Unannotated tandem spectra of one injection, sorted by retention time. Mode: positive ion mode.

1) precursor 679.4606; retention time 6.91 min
MZ        Abund
86.097    2
184.072   41
185.078   4
186.080   1
479.335   1
507.371   1
679.459   100

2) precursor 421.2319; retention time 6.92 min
MZ        Abund
71.093    4
86.099    5
95.084    3
104.107   5
124.999   4
126.061   4
139.081   3
146.982   39
152.053   9
155.045   5
163.014   4
180.954   3
184.073   35
203.043   11
216.958   3
221.057   12
269.126   3
272.153   7
295.194   9
320.196   5
321.144   44
321.208   15
322.147   10
324.364   4
339.218   7
352.702   4
374.244   4
421.235   100

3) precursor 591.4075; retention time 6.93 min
MZ        Abund
86.097    1
125.000   1
184.073   14
453.325   1
591.408   100

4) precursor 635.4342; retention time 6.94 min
MZ        Abund
86.098    1
136.062   1
155.012   1
184.072   25
185.079   1
240.100   1
249.258   1
326.376   1
341.307   1
532.761   1
573.336   1
635.433   100

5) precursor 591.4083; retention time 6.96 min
MZ        Abund
104.070   1
125.001   1
184.073   26
185.077   1
186.084   1
478.328   1
589.453   1
591.408   100

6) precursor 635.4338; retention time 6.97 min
MZ        Abund
184.072   59
185.078   3
326.377   1
635.435   100

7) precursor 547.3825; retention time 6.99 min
MZ        Abund
104.108   3
125.000   1
184.073   13
319.194   1
478.331   1
547.382   100

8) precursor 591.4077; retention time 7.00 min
MZ        Abund
125.000   3
184.073   62
591.409   100

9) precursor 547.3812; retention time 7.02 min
MZ        Abund
86.100    1
104.107   1
125.002   1
163.022   1
184.073   11
319.196   1
478.332   1
479.335   1
547.382   100

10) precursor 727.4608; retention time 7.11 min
MZ        Abund
184.073   10
185.076   1
186.077   1
220.036   1
425.325   1
542.493   1
666.487   1
667.487   1
727.460   100

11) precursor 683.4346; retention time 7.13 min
MZ        Abund
184.073   13
185.078   1
371.278   1
608.394   1
683.434   100

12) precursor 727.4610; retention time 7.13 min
MZ        Abund
146.983   1
155.077   1
184.073   15
185.076   2
186.074   1
220.038   1
221.040   1
327.248   1
341.313   1
426.338   1
523.293   1
542.488   1
636.812   1
666.490   1
667.499   1
725.480   1
727.461   100

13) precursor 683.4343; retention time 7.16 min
MZ        Abund
184.072   12
185.076   1
597.330   1
608.393   1
683.433   100

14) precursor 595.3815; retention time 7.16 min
MZ        Abund
124.999   1
184.073   19
185.075   1
186.078   1
214.116   1
509.271   1
595.381   100

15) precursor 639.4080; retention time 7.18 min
MZ        Abund
184.072   13
185.075   1
477.227   1
553.305   1
639.408   100

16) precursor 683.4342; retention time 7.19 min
MZ        Abund
125.001   1
184.072   30
185.077   3
326.375   1
341.309   1
683.434   100

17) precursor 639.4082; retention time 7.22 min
MZ        Abund
184.073   100
185.076   6
639.408   56

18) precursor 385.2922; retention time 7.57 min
MZ        Abund
90.058    4
124.999   7
136.073   3
142.120   3
150.077   4
157.099   5
165.062   3
166.060   8
181.086   3
184.073   13
221.155   3
227.019   4
280.148   3
324.322   6
338.181   5
370.323   3
383.200   3
385.293   100

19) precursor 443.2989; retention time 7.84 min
MZ        Abund
101.969   2
116.983   2
122.077   2
144.079   5
154.070   2
163.015   2
166.065   3
184.073   15
197.029   2
209.009   2
210.962   2
217.190   2
221.103   3
261.133   2
299.166   2
312.293   2
319.193   6
321.204   3
323.164   3
334.172   2
337.203   3
345.200   3
368.205   2
371.293   2
409.183   2
424.314   6
425.325   3
443.297   100

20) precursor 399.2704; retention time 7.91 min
MZ        Abund
86.098    9
136.060   20
155.020   3
166.066   11
184.074   18
185.068   8
192.963   4
201.123   3
203.944   4
205.113   4
207.190   4
214.056   3
264.261   7
282.051   3
283.264   5
317.178   6
319.196   26
320.200   13
320.258   4
321.214   7
323.186   6
335.186   4
337.204   15
340.380   4
357.149   4
397.238   5
399.271   100

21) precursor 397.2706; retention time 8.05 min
MZ        Abund
85.066    3
86.097    3
95.085    4
97.105    2
110.056   3
125.000   5
138.093   2
138.106   3
142.030   5
163.014   5
166.063   4
172.982   3
173.136   3
184.072   100
184.986   3
186.078   3
205.104   3
209.109   3
238.082   2
258.173   3
268.246   3
283.263   3
295.192   3
296.298   2
319.195   13
320.195   4
321.211   6
337.198   5

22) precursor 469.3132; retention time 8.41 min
MZ        Abund
120.080   2
124.999   2
155.141   2
159.112   2
166.069   1
168.141   2
172.073   1
184.017   2
184.073   15
186.071   1
211.058   2
216.097   2
227.101   1
251.178   2
272.920   2
277.131   2
306.167   1
367.966   5
375.180   1
467.505   2
469.314   100

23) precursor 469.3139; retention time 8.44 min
MZ        Abund
86.096    2
155.106   2
159.983   2
165.087   2
168.170   2
169.083   2
184.075   17
184.203   2
193.145   2
255.292   2
266.169   2
280.164   2
310.199   2
325.188   2
370.302   2
378.213   3
393.125   2
458.323   2
467.556   2
469.313   100

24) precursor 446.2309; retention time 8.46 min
MZ        Abund
107.048   1
127.074   1
139.111   1
145.053   1
149.099   1
166.065   1
171.136   4
181.055   1
183.062   1
184.074   2
221.120   1
241.119   1
262.083   1
280.074   1
284.207   1
296.016   1
296.292   1
307.082   10
308.079   2
308.098   3
310.105   1
320.093   3
321.095   1
334.108   8
335.112   30
336.121   7
419.210   2
446.230   100

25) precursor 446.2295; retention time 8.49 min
MZ        Abund
84.083    2
85.033    2
184.074   10
209.049   3
215.102   2
226.011   2
259.056   2
266.261   2
307.081   10
308.080   4
310.302   2
320.094   7
321.098   2
321.206   2
334.101   14
335.113   40
336.114   6
387.247   2
388.279   2
395.278   2
418.198   2
419.199   2
446.230   100

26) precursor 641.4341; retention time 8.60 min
MZ        Abund
107.087   3
146.981   3
169.077   2
184.071   10
186.123   2
232.081   2
233.174   4
258.178   2
264.269   2
277.184   2
282.281   2
283.255   3
314.194   2
334.106   2
355.211   2
359.195   2
389.251   3
437.366   3
447.292   2
513.274   2
558.215   2
562.844   2
583.344   3
584.341   3
633.510   2
639.341   2
639.422   3
641.437   100

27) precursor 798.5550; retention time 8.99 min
MZ        Abund
86.097    8
146.982   16
162.956   9
184.072   100
185.077   4
575.502   2
615.496   18
616.498   9
737.466   2
737.509   2
739.486   23
739.550   2
740.480   10
741.503   3
782.565   4
796.546   2
796.580   2
798.557   31

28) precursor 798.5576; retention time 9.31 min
MZ        Abund
86.097    3
146.981   24
162.956   14
184.072   100
185.074   7
578.520   2
599.504   5
613.478   4
613.515   3
615.495   26
616.499   8
617.500   2
625.513   3
626.517   2
649.519   2
656.572   2
723.500   3
724.496   3
737.468   5
739.481   31
740.486   11
741.486   4
782.561   5
783.570   5
784.572   3
796.543   5
796.578   7
798.556   32

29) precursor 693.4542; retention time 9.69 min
MZ        Abund
108.090   2
119.085   1
171.103   1
172.124   1
184.074   9
185.080   2
211.094   4
220.212   1
227.127   5
229.093   1
258.183   1
259.102   1
264.264   2
267.125   1
311.301   2
349.157   1
351.184   1
437.216   7
438.217   2
473.384   1
505.354   18
506.362   3
511.311   1
533.852   1
551.493   3
691.457   3
691.486   3
693.455   100

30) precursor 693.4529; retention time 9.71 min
MZ        Abund
97.104    1
135.114   2
140.067   1
157.181   1
171.097   1
179.107   1
184.072   8
209.116   1
211.095   7
212.168   1
227.087   1
227.130   3
297.171   1
311.120   1
311.298   2
355.181   1
415.224   1
437.173   1
437.215   6
438.213   2
467.383   2
483.366   2
505.353   14
506.350   6
691.370   2
691.445   3
691.522   3
693.456   100

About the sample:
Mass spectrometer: impact
Time: 72 h
Setting: static 24-well plate, 37 C
Run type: medium control
Medium: Soothill artificial sputum medium
Dataset: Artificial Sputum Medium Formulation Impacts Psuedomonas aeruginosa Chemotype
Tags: artificial sputum medium, ASM, Biofilm
Accession: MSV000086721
